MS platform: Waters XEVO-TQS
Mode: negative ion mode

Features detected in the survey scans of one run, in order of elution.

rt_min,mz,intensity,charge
3.57,283.203,1.3e6,-
3.57,61.443,1.1e6,-
3.57,311.120,1.0e6,-
3.57,218.722,8.2e5,-
3.60,173.193,1.3e6,-
3.60,339.101,1.3e6,-
3.60,173.257,1.3e6,-
3.64,283.523,1.1e6,-
3.64,173.065,1.0e6,-
3.67,212.831,1.1e6,-
3.70,172.616,1.5e6,-
3.70,310.928,1.0e6,-
3.70,338.973,9.2e5,-
3.77,232.938,1.6e6,-
3.77,194.645,1.4e6,-
3.77,147.834,1.1e6,-
3.81,135.667,1.4e6,-
3.81,311.248,1.2e6,-
3.81,136.243,9.4e5,-
3.84,195.221,1.8e6,-
3.84,61.058,1.8e6,-
3.84,172.809,1.7e6,-
3.84,136.179,1.1e6,-
3.87,194.965,1.7e6,-
3.87,147.770,1.4e6,-
3.87,60.994,1.3e6,-
3.87,297.034,1.1e6,-
3.91,219.042,1.4e6,-
3.91,255.349,1.0e6,-
3.91,325.655,7.7e5,-
3.94,324.695,1.9e6,-
3.98,94.937,3.1e6,-
3.98,194.709,2.5e6,-
3.98,95.001,2.3e6,-
3.98,194.517,1.9e6,-
3.98,283.139,1.5e6,-
4.01,283.267,2.0e6,-
4.01,311.312,1.3e6,-
4.01,255.029,1.2e6,-
4.01,282.947,1.1e6,-
4.04,172.745,1.4e6,-
4.04,311.056,1.2e6,-
4.04,339.101,1.1e6,-
4.04,126.701,1.0e6,-
4.11,255.157,1.6e6,-
4.11,190.803,1.2e6,-
4.11,218.658,7.3e5,-
4.15,195.093,1.6e6,-
4.15,194.773,1.5e6,-
4.15,339.229,1.5e6,-
4.15,147.770,1.2e6,-
4.15,173.257,8.9e5,-
4.15,254.709,8.2e5,-
4.18,60.802,1.5e6,-
4.18,60.994,1.2e6,-
4.18,219.298,1.1e6,-
4.18,126.829,9.0e5,-
4.21,60.866,1.9e6,-
4.25,219.106,1.0e6,-
4.28,95.321,2.0e6,-
4.28,255.093,1.6e6,-
4.28,148.090,1.2e6,-
4.28,338.845,1.0e6,-
4.32,61.122,2.1e6,-
4.32,136.179,1.7e6,-
4.32,218.786,1.2e6,-
4.35,233.066,1.4e6,-
4.35,254.901,1.1e6,-
4.35,219.234,1.0e6,-
4.38,297.354,1.1e6,-
4.38,136.307,1.1e6,-
4.38,147.642,9.5e5,-
4.42,62.339,1.7e6,-
4.42,126.637,1.2e6,-
4.45,227.559,2.3e6,-
4.45,311.184,1.2e6,-
4.45,311.376,1.2e6,-
4.45,136.243,1.1e6,-
4.45,172.680,1.1e6,-
4.45,216.033,1.0e6,-
4.45,148.154,8.3e5,-
4.45,94.489,7.9e5,-
4.49,227.751,2.8e6,-
4.49,127.085,1.4e6,-
4.49,296.777,9.0e5,-
4.49,311.440,8.8e5,-
4.49,255.349,8.7e5,-
4.52,255.029,1.4e6,-
4.52,218.850,1.1e6,-
4.55,310.864,2.0e6,-
4.55,311.056,1.5e6,-
4.55,338.973,1.1e6,-
4.55,296.841,9.8e5,-
4.55,592.830,9.7e5,-
4.59,255.285,1.7e6,-
4.62,212.895,9.8e5,-
4.66,126.573,1.0e6,-
4.66,126.765,9.9e5,-
4.69,263.225,3.2e6,-
4.69,263.033,2.1e6,-
